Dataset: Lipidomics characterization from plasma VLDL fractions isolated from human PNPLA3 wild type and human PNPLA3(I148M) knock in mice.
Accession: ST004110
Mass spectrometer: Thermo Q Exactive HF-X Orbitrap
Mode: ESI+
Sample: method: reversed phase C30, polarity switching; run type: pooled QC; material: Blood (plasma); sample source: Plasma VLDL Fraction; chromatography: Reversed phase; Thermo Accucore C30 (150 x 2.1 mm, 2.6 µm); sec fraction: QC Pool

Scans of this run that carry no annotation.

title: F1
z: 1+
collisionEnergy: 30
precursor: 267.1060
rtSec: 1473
mzs: [56.9077,125.1317,127.9544,140.0197,161.9970,185.9032,222.1289,233.9900,249.0947,267.1057]
intensities: [2.2,2.0,2.6,1.9,2.6,2.2,4.9,2.0,8.2,100.0]

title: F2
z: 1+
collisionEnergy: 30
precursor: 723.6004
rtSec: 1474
mzs: [51.0587,59.0610,71.0860,83.0607,85.1016,97.0760,167.0551,495.2644,700.2538,723.5991]
intensities: [1.2,2.2,1.8,2.5,1.2,1.5,1.8,3.0,1.5,100.0]

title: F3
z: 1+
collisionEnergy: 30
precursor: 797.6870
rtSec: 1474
mzs: [97.0763,211.1667]
intensities: [100.0,5.3]

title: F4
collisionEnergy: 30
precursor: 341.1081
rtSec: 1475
mzs: [59.0553,60.0028,194.0192,204.9638,211.8909,211.9062,249.2708,269.9708,281.0500,299.0610]
intensities: [8.2,8.8,9.9,9.3,39.2,36.6,9.0,9.5,18.3,100.0]

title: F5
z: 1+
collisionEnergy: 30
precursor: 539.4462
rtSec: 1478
mzs: [57.0705,71.0859,75.0265,81.0703,83.0858,93.0368,95.0857,97.1015,521.5282,539.4456]
intensities: [15.4,7.5,11.6,9.5,13.2,13.0,7.7,9.8,13.4,100.0]

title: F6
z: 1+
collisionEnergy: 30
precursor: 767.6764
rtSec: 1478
mzs: [83.0608,111.0918,384.3252,386.3402,700.0322]
intensities: [100.0,3.4,2.8,6.8,2.1]

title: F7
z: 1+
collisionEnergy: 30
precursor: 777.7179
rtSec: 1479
mzs: [89.0599,97.0763,100.1123,285.0079,364.3560,381.3832,645.6241]
intensities: [2.5,100.0,4.1,2.0,2.6,9.1,3.1]

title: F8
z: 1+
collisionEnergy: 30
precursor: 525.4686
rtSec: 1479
mzs: [57.0705,69.0704,71.0860,75.0266,81.0702,93.0369,95.0859,97.1014,109.1013,117.0367]
intensities: [78.8,84.6,62.3,68.8,62.8,60.9,86.9,100.0,61.1,72.8]

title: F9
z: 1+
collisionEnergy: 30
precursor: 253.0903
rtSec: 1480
mzs: [95.0856,121.9662,139.0474,169.0348,185.9031,210.0145,210.0253,221.8589,229.8928,253.0900]
intensities: [3.6,8.6,3.6,4.2,6.4,7.6,60.1,3.6,3.6,100.0]

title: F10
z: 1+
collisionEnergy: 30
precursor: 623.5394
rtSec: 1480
mzs: [69.0452,69.0705,71.0860,75.0266,81.0702,83.0859,93.0368,97.1015,167.0546,623.5417]
intensities: [32.4,18.0,29.2,15.3,17.0,17.8,17.3,29.8,17.8,100.0]

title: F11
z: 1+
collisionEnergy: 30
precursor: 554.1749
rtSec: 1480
mzs: [71.0860,81.0703,83.0860,119.0588,223.0634,277.2475,285.0083,355.0698,471.7216,504.5502]
intensities: [33.7,39.2,37.8,34.4,87.0,37.7,42.8,100.0,43.5,34.3]

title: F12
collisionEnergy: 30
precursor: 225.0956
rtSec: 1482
mzs: [57.0233,94.0060,98.9845,111.0529,137.0320,165.0544,201.8980,214.1277,214.1429,225.0950]
intensities: [3.3,3.2,9.0,14.2,7.9,7.2,4.6,10.2,10.2,100.0]

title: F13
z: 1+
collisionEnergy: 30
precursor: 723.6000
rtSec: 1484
mzs: [59.0609,75.0264,81.0702,83.0608,83.0859,93.0369,95.0856,495.2657,699.5504,723.5992]
intensities: [2.0,1.4,1.7,2.1,1.4,1.4,2.0,2.4,1.6,100.0]

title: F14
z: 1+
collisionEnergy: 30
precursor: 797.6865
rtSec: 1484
mzs: [97.0762]
intensities: [100.0]

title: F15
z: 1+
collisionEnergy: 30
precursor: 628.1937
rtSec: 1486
mzs: [89.0600,91.0576,133.0859,133.1090,171.9957,176.8737,223.0622,285.0092,285.0999,355.0693]
intensities: [100.0,96.6,86.8,43.5,47.7,52.6,64.2,79.6,42.0,56.0]

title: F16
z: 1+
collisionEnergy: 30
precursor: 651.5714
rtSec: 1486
mzs: [53.9114,69.0452,71.0859,75.0265,83.0859,93.0369,97.1013,102.0188,167.0551,651.5778]
intensities: [18.8,34.5,20.4,30.8,34.0,48.6,40.0,18.6,34.9,100.0]

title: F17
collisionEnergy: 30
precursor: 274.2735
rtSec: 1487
mzs: [59.0385,64.0834,82.0177,102.0954,117.0523,126.1603,178.0584,212.9723,212.9847,274.2734]
intensities: [4.0,4.9,5.1,4.0,4.6,4.2,5.3,25.7,7.8,100.0]

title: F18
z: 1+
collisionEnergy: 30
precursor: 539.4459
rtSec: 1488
mzs: [57.0705,69.0705,75.0266,83.0860,93.0370,95.0857,97.1014,109.1014,521.5302,539.4455]
intensities: [16.7,9.1,10.7,9.0,12.3,8.2,12.0,11.5,9.5,100.0]

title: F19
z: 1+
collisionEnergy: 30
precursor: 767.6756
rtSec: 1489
mzs: [83.0607,111.0917,384.3258,386.3408]
intensities: [100.0,4.4,3.1,7.1]

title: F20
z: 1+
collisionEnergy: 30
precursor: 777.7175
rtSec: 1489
mzs: [97.0762,100.1124,381.3833,645.6262,702.5162]
intensities: [100.0,4.6,6.7,3.8,2.3]

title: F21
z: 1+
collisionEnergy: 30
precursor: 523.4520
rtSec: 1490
mzs: [69.0703,71.0860,75.0265,81.0702,85.1014,93.0368,95.0858,97.1013,109.1012,523.4478]
intensities: [37.3,48.8,98.3,55.9,36.5,85.4,100.0,40.4,48.0,37.8]

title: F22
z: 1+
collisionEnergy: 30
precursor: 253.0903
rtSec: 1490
mzs: [60.9002,91.9523,121.9662,126.8665,138.1340,169.0519,185.9033,210.0263,253.0900]
intensities: [3.5,3.6,7.3,5.1,4.2,4.7,7.6,66.6,100.0]

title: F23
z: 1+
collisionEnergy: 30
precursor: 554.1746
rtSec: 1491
mzs: [73.0474,83.0859,93.0370,223.0636,299.0616,310.1887,354.4056,355.0687,496.9280,533.4803]
intensities: [51.8,39.8,55.0,89.0,45.2,41.5,41.5,100.0,40.6,43.0]

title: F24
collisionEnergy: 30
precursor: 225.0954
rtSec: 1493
mzs: [54.0109,98.9843,100.1121,111.0529,137.0323,171.9062,201.8979,211.0144,211.0256,225.0952]
intensities: [4.4,7.8,6.3,12.0,7.9,4.2,6.6,7.6,48.3,100.0]

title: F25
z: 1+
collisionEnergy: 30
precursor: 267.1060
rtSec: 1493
mzs: [62.0131,64.0857,106.1353,109.1011,169.0758,183.0916,196.8064,222.1290,249.0956,267.1057]
intensities: [2.6,2.0,2.0,2.0,2.1,2.4,2.3,3.2,6.2,100.0]

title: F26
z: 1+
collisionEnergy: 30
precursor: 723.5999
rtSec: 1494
mzs: [59.0610,61.9989,71.0861,83.0608,93.0369,95.0857,494.7126,495.2651,700.1738,723.5991]
intensities: [1.8,1.4,1.4,2.4,2.0,1.8,1.5,4.3,1.8,100.0]

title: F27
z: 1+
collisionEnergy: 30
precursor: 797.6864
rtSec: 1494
mzs: [97.0762,211.2221]
intensities: [100.0,3.5]

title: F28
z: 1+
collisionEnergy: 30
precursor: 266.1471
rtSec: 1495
mzs: [82.0450,130.0321,210.0956,210.1083,210.1146,221.1255,266.1472]
intensities: [3.9,4.5,16.5,48.3,14.7,100.0,64.4]

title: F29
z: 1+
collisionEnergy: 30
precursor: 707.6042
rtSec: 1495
mzs: [69.0452,71.0860,75.0265,93.0371,95.0858,97.1014,167.0554,187.1684,526.4915,707.6033]
intensities: [9.3,6.9,6.4,11.4,8.3,7.8,5.9,5.9,6.3,100.0]

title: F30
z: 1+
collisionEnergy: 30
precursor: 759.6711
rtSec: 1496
mzs: [57.0704,59.0610,74.0969,93.0368,97.0762,384.3243,615.2322]
intensities: [3.2,88.6,4.9,4.3,100.0,3.8,2.1]

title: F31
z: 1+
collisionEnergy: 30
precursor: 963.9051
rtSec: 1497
mzs: [71.0860,81.0702,83.0859,95.0857,97.1013,100.1123,109.1012,364.3566,381.3830,645.6276]
intensities: [3.4,4.1,3.0,3.2,4.7,39.8,2.9,23.3,100.0,36.4]

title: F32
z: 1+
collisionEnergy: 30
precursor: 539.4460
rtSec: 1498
mzs: [57.0705,63.9469,69.0704,75.0265,81.0702,83.0860,93.0369,95.0859,323.0364,539.4457]
intensities: [7.9,8.3,16.8,10.0,10.6,14.0,14.8,11.4,8.2,100.0]

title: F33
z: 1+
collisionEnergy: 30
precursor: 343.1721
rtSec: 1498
mzs: [105.0336,163.0750,211.8635,211.8784,240.2313,241.0675,283.1140,301.0583,301.1248,343.1725]
intensities: [45.8,100.0,31.8,89.3,20.2,26.4,19.0,28.2,24.0,65.8]

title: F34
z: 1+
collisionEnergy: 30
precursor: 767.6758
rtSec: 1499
mzs: [83.0607,111.0919,386.3398]
intensities: [100.0,3.6,8.1]

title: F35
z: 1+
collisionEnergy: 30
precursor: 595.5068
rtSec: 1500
mzs: [69.0452,71.0860,85.1013,93.0368,95.0855,97.1014,99.0675,293.6794,518.6765,595.5098]
intensities: [25.4,14.0,13.1,16.2,11.1,12.6,12.1,10.9,11.5,100.0]

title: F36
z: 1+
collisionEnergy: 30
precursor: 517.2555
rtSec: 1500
mzs: [57.9455,81.0702,97.1016,139.0815,140.0182,167.7976,244.0200,473.2867,517.2552]
intensities: [12.3,14.8,13.1,14.2,13.7,13.6,14.1,17.9,100.0]

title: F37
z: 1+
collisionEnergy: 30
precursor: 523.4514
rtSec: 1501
mzs: [93.0369,95.0857,108.9563,177.9280,211.9609,307.0699,341.9085,496.9167,504.3760,523.4492]
intensities: [25.8,22.6,13.5,16.0,100.0,12.9,13.7,14.2,15.3,28.8]

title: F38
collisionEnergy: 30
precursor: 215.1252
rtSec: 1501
mzs: [68.9930,78.9562,87.8769,93.9572,99.0419,109.1012,137.0592,139.0730,143.9052,215.1249]
intensities: [4.5,5.2,4.8,4.2,32.6,6.3,4.5,6.9,4.5,100.0]

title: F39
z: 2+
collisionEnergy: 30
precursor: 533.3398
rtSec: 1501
mzs: [87.0444,89.0600,133.0857,210.0814,210.0918,210.1058,302.5506,302.5710,370.8069,380.7890]
intensities: [9.6,40.6,41.6,14.5,100.0,26.8,18.5,10.9,8.2,9.9]

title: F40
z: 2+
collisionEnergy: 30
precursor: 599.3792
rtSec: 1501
mzs: [89.0600,133.0857,210.0530,210.0645,210.0815,210.0940,214.2885,214.2979,302.5491,302.5682]
intensities: [70.7,63.9,17.3,53.0,100.0,29.6,20.4,17.1,20.8,21.6]

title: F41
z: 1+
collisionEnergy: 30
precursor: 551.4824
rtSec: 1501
mzs: [59.0395,97.0590,194.0279,210.1517,210.1599,210.1721,369.3232,372.8497,476.5428,551.4824]
intensities: [8.8,10.3,9.7,26.8,37.0,100.0,8.6,9.4,10.2,17.7]

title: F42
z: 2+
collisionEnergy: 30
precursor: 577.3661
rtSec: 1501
mzs: [89.0599,93.0371,124.0810,133.0857,195.0741,253.5280,302.5579,742.1399,755.4460,976.1850]
intensities: [100.0,22.8,18.7,86.6,18.6,18.6,68.1,21.5,17.8,17.9]

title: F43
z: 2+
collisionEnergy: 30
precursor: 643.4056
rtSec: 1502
mzs: [89.0600,128.9800,130.7485,133.0857,177.1117,210.0424,302.5560,714.0236,904.7325,1264.3015]
intensities: [39.5,7.2,6.4,35.2,8.3,100.0,26.5,7.3,6.4,6.3]

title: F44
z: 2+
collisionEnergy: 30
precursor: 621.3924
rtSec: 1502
mzs: [87.9093,89.0600,93.0372,133.0855,177.1116,210.2350,210.2449,302.5689,998.0870,1019.2475]
intensities: [7.8,47.1,7.9,37.7,9.0,15.8,100.0,17.4,8.8,8.6]

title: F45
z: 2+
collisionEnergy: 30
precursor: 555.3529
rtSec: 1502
mzs: [89.0601,133.0859,146.9527,210.2278,210.2444,214.2826,214.2919,214.3017,302.5648,356.0695]
intensities: [73.4,45.6,12.6,100.0,31.8,13.0,23.1,22.3,22.4,13.1]

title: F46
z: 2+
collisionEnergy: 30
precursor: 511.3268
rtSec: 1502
mzs: [78.2931,89.0600,133.0857,257.2451,302.5546,393.9394,432.0404,493.4952,562.6064,791.8751]
intensities: [19.1,100.0,49.8,18.9,77.9,20.6,19.7,32.4,18.8,19.6]

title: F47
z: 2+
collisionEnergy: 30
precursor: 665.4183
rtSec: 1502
mzs: [100.1123,105.0700,117.0698,131.0854,133.0855,210.8105,381.3832,383.3988,384.3253,647.6428]
intensities: [25.0,24.8,18.0,19.8,19.6,34.4,52.6,48.2,100.0,43.7]

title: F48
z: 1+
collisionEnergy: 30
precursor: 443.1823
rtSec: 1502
mzs: [90.9770,122.0531,157.8780,160.1479,161.9659,212.7802,256.1239,279.0899,337.8486,443.1818]
intensities: [18.3,11.3,10.8,12.2,11.6,74.7,10.3,11.2,10.5,100.0]

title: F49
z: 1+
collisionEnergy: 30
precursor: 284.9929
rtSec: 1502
mzs: [62.9823,80.9482,90.9770,97.0762,149.0186,189.1018,197.0778,201.0364,243.0832,268.9775]
intensities: [80.6,10.5,11.0,8.6,4.3,10.5,5.3,30.7,100.0,3.8]

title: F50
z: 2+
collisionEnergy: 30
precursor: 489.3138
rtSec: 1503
mzs: [89.0600,130.9693,133.0858,158.9638,198.9565,210.2291,210.2375,210.2500,226.9515,302.5530]
intensities: [61.1,17.2,43.8,13.4,40.3,24.4,56.1,100.0,16.1,33.9]

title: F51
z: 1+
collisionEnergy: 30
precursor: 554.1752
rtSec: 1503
mzs: [73.0474,210.2085,210.2221,210.2403,210.2560,223.0629,256.0195,285.0102,355.0688,532.0729]
intensities: [25.0,20.5,58.3,100.0,29.0,26.2,17.6,19.6,32.3,17.7]

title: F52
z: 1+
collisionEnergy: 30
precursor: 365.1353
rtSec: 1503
mzs: [61.0601,76.9344,133.0463,155.9073,168.8226,203.0518,227.9266,272.7982,365.1353]
intensities: [38.4,43.1,42.3,36.7,40.6,52.2,39.1,40.2,100.0]

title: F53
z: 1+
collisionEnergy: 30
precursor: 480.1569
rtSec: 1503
mzs: [127.0422,189.7928,219.0765,260.2603,299.0615,311.7714]
intensities: [31.2,31.9,33.0,30.9,100.0,36.1]

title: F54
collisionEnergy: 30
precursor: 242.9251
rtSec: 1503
mzs: [62.9823,91.9349,101.0147,106.9508,135.8710,179.0063,206.1530,211.1380,211.1469,225.1080]
intensities: [44.6,8.5,8.8,35.1,9.5,18.3,8.9,13.4,100.0,8.7]

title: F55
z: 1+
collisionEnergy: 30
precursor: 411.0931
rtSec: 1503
mzs: [53.9778,57.9729,87.0879,90.8831,91.8620,116.8503,165.1469,214.8670,214.8797,352.1596]
intensities: [29.5,32.2,33.6,32.6,32.2,29.8,30.1,100.0,63.1,34.9]

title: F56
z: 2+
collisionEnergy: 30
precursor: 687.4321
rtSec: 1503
mzs: [133.0856,177.1115,213.2485,302.5563,385.3275,386.3369,387.3433,388.3467,1042.1229,1188.9196]
intensities: [91.7,20.4,100.0,41.6,32.1,33.7,46.5,29.7,20.4,27.8]

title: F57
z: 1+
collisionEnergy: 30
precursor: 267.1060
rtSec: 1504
mzs: [62.9824,161.9972,185.9030,202.1715,267.1055]
intensities: [15.6,13.9,23.3,10.3,100.0]

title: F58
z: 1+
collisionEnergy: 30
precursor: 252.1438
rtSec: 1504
mzs: [98.0600,99.8568,104.1071,132.1018,252.1436]
intensities: [8.6,8.4,90.7,18.9,100.0]

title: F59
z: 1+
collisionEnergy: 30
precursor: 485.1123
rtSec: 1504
mzs: [189.1912,214.1497,403.3999,485.1110]
intensities: [20.9,100.0,16.8,43.9]

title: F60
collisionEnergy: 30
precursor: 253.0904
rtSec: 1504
mzs: [103.1074,103.9558,121.9662,126.8666,144.9821,146.1504,185.9035,228.2577,229.8926,253.0901]
intensities: [14.5,13.8,57.3,21.4,14.6,16.2,39.8,13.8,20.5,100.0]

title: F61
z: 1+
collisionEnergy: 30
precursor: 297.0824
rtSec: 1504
mzs: [72.0449,100.0759,167.2137,174.0947]
intensities: [68.6,100.0,58.3,66.5]

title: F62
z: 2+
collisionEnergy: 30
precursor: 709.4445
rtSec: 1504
mzs: [133.0856,161.1943,180.1928,211.3629,302.5521,302.5681,553.1252,581.4410,729.0503,947.3837]
intensities: [27.0,11.5,10.8,100.0,17.1,12.0,9.6,10.7,10.3,9.7]

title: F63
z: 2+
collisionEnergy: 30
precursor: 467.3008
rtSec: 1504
mzs: [89.0601,120.3767,133.0860,150.6875,208.6784,214.0618,254.1340,302.5576,379.4326,637.6448]
intensities: [93.9,25.8,33.6,24.8,23.7,100.0,25.0,37.4,23.7,24.4]

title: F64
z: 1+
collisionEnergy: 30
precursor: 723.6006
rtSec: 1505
mzs: [70.9831,211.0172,211.0298,288.3613,311.3212,333.8847,357.0358,514.3337,574.3268,723.5995]
intensities: [4.7,37.2,14.5,4.7,4.9,4.8,5.1,4.9,4.9,100.0]

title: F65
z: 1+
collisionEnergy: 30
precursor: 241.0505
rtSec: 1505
mzs: [62.9823,95.0008,162.9922,177.0079,212.0309,241.0504]
intensities: [14.7,9.6,15.0,81.3,100.0,67.2]

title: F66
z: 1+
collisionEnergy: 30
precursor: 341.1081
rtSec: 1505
mzs: [61.9821,90.1225,128.9540,162.0135,204.9134,210.0722,210.0852,299.0609,301.9242]
intensities: [8.2,6.8,7.9,7.2,10.8,100.0,26.9,41.7,7.9]

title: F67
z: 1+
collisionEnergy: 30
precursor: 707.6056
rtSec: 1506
mzs: [72.9898,178.9674,212.7719,212.7850,405.3923,445.7355,461.5269,629.7419,697.3830,707.6024]
intensities: [23.1,22.6,78.5,72.6,24.4,23.8,23.7,24.4,25.3,100.0]

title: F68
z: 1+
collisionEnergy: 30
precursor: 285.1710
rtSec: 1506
mzs: [62.9823,90.9771,97.0761,189.1021,201.0363,202.9733,220.9834,225.0740,243.0834]
intensities: [54.3,8.2,40.8,29.2,45.8,9.7,17.6,6.4,100.0]

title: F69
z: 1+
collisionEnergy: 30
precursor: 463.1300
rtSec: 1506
mzs: [50.0306,59.0670,88.8897,128.9533,151.9900,220.0048,223.0632,253.8244,299.0610,326.3611]
intensities: [48.2,48.0,46.0,68.4,53.5,52.8,70.4,51.5,100.0,47.6]

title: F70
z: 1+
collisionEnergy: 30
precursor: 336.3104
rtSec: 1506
mzs: [58.6542,59.1259,151.0963,184.3976,212.5230,212.5331,232.6886,244.2726,269.6904,302.5516]
intensities: [14.4,14.0,14.3,12.6,18.1,100.0,12.5,13.8,13.7,25.3]

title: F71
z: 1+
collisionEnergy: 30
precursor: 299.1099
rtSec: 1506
mzs: [61.0364,111.0916,162.0472,202.9733,213.9023,213.9144,220.9836,262.7923,299.1090]
intensities: [20.8,25.8,28.8,46.7,100.0,46.2,47.5,21.9,33.0]

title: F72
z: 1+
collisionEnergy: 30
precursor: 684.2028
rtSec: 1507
mzs: [73.0472,89.0600,91.0578,149.8802,165.1309,211.1061,239.0926,356.3001,359.0280,614.4903]
intensities: [10.8,9.1,17.6,9.0,8.9,100.0,9.2,9.0,24.2,9.6]

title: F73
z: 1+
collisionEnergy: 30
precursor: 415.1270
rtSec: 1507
mzs: [90.9370,119.0854,147.9716,165.8407,210.8563,210.8696,240.0787,355.0695]
intensities: [14.6,54.9,13.7,14.2,100.0,82.5,15.6,18.9]

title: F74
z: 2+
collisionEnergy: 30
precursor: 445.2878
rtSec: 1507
mzs: [66.3351,73.0474,89.0599,91.0578,149.0441,167.0553,210.9645,302.5544,327.5646,359.0270]
intensities: [10.2,18.5,12.7,16.4,10.8,14.0,100.0,17.2,11.7,34.6]

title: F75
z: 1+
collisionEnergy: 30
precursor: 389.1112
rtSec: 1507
mzs: [57.3611,107.6361,116.6288,126.4134,213.6356,213.6480,223.0626,225.0432,295.3407,302.5593]
intensities: [17.3,20.8,18.8,18.5,43.0,100.0,18.9,29.2,22.0,41.3]

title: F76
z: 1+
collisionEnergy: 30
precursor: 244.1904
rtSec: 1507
mzs: [55.8899,131.0228,154.1217,188.1827,202.9728,213.1309,220.9835,226.1804,233.9578]
intensities: [12.5,16.2,18.0,16.4,42.9,100.0,30.6,22.1,19.9]

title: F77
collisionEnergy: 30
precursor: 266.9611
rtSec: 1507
mzs: [110.9656,121.9661,161.9972,162.1339,167.8928,177.1401,185.9034,211.0233,211.0314,211.0431]
intensities: [10.2,21.6,48.3,11.0,22.2,10.8,59.9,13.7,13.7,100.0]

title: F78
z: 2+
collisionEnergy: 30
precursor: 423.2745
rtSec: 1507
mzs: [89.0602,133.0860,183.4040,210.4788,260.0751,302.5521,302.5706,380.9931,555.4023,648.1917]
intensities: [13.4,8.8,7.2,100.0,7.4,14.3,15.0,7.3,7.8,7.5]

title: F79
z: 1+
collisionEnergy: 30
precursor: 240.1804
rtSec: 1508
mzs: [59.0498,86.9518,89.0601,125.8435,157.9086,214.2354]
intensities: [17.6,16.2,42.8,18.3,20.8,100.0]

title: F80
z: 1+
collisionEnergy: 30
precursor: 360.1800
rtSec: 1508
mzs: [68.0233,96.1277,104.8562,162.0228,163.0747,264.9716,350.1454]
intensities: [55.6,53.1,50.8,76.6,100.0,62.9,59.7]

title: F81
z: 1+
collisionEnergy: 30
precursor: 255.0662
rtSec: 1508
mzs: [121.9659,123.9641,128.8645,152.1972,177.0079,187.9013,191.0237,231.8078,231.8908,255.0656]
intensities: [61.6,89.4,58.3,25.6,95.5,98.7,27.5,25.6,92.3,100.0]

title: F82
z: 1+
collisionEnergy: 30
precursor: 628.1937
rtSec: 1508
mzs: [55.0208,58.8871,68.0816,128.1232,162.0042,210.8644,210.8762,227.8773]
intensities: [7.4,7.0,8.8,7.2,9.3,100.0,15.1,8.3]

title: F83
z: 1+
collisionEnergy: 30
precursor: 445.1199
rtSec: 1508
mzs: [54.0547,73.0473,95.9651,128.9535,153.8896,323.1845,359.0282,422.3126]
intensities: [37.7,100.0,36.5,73.5,44.2,42.9,62.7,42.0]

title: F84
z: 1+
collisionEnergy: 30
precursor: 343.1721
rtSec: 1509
mzs: [53.0343,75.0121,86.0131,119.9998,150.1059,163.0752,214.8703,214.8826,340.3664,343.1730]
intensities: [34.4,35.3,29.5,35.9,31.1,63.9,100.0,82.1,35.7,40.9]

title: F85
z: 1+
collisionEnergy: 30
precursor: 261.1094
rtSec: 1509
mzs: [112.0906,147.1305,214.8745,261.1094]
intensities: [6.1,6.7,31.5,100.0]

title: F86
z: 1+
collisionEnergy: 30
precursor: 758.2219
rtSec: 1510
mzs: [90.9525,132.8940,132.9132,176.1707,290.3503,299.0608,401.0362,600.6684,624.0029,653.7430]
intensities: [56.0,57.4,55.6,59.9,60.6,100.0,56.6,60.9,59.5,61.1]

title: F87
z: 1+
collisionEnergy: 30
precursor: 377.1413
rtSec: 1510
mzs: [109.9317,128.9532,130.0449,169.1481,377.1412]
intensities: [22.5,28.4,22.1,22.7,100.0]

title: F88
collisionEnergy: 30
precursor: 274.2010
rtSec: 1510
mzs: [53.9876,61.9667,164.9200,210.0181,274.2007]
intensities: [37.9,35.3,58.2,43.1,100.0]

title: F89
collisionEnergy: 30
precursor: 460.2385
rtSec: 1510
mzs: [103.0391,161.9919,188.0776,212.7586,231.1130,313.1189,396.2897,436.7521]
intensities: [41.2,20.3,16.0,100.0,21.0,20.8,21.2,19.9]

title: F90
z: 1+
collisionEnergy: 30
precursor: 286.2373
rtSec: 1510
mzs: [149.1031,209.8702,210.0381,223.9129]
intensities: [5.9,5.1,100.0,5.2]

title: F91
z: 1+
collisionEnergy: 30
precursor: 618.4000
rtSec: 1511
mzs: [73.0618,108.9714,213.9834,226.9915,284.2442,315.7832,321.8073,444.5347,497.7255,613.1896]
intensities: [24.5,22.9,100.0,20.5,20.0,23.6,21.6,25.4,19.6,22.9]

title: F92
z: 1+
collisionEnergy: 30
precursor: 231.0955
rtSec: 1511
mzs: [50.9492,52.8987,56.0099,67.9326,90.9745,171.0629,198.0918,215.7884,228.8815,231.0944]
intensities: [7.7,7.7,8.0,8.1,7.6,17.2,8.0,7.6,8.2,100.0]

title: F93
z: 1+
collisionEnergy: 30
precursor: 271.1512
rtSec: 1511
mzs: [58.9349,69.9366,128.9533,143.9571,271.1506]
intensities: [8.7,8.3,10.8,8.6,100.0]

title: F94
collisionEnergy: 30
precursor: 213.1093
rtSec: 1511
mzs: [88.0761,93.1193,125.0707,154.0936,162.9926,190.7972,213.1099]
intensities: [43.3,29.3,31.9,30.4,34.8,33.5,100.0]

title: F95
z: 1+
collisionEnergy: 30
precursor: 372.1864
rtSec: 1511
mzs: [73.0472,91.0575,103.0390,161.9581,209.9989,210.0115,210.0184,285.0079,286.0099,323.6560]
intensities: [15.9,26.4,32.0,11.2,100.0,69.0,18.1,18.5,18.3,12.8]

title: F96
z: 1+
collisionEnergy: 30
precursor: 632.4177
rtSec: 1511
mzs: [66.9502,71.9236,93.8853,131.9161,178.0874,262.7051,310.1458]
intensities: [92.2,85.4,85.4,89.0,95.4,95.5,100.0]

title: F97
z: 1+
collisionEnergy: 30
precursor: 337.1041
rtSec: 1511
mzs: [103.0676,267.8822,284.9653,303.7293,337.1037]
intensities: [69.8,72.8,75.4,69.3,100.0]

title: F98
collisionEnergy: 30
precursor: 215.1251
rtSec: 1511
mzs: [69.0453,71.0339,99.0417,109.1014,120.1350,215.1252]
intensities: [10.9,9.9,12.4,17.0,8.9,100.0]

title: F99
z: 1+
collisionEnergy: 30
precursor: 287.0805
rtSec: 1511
mzs: [59.9660,90.9411,113.8577,177.0670]
intensities: [14.8,15.0,19.5,100.0]

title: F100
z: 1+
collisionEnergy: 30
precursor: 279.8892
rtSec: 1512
mzs: [162.8741,183.0545,197.8355,212.0108,212.0237,215.8470,257.0706,263.3322]
intensities: [23.8,26.8,32.5,86.3,100.0,27.9,23.6,22.7]
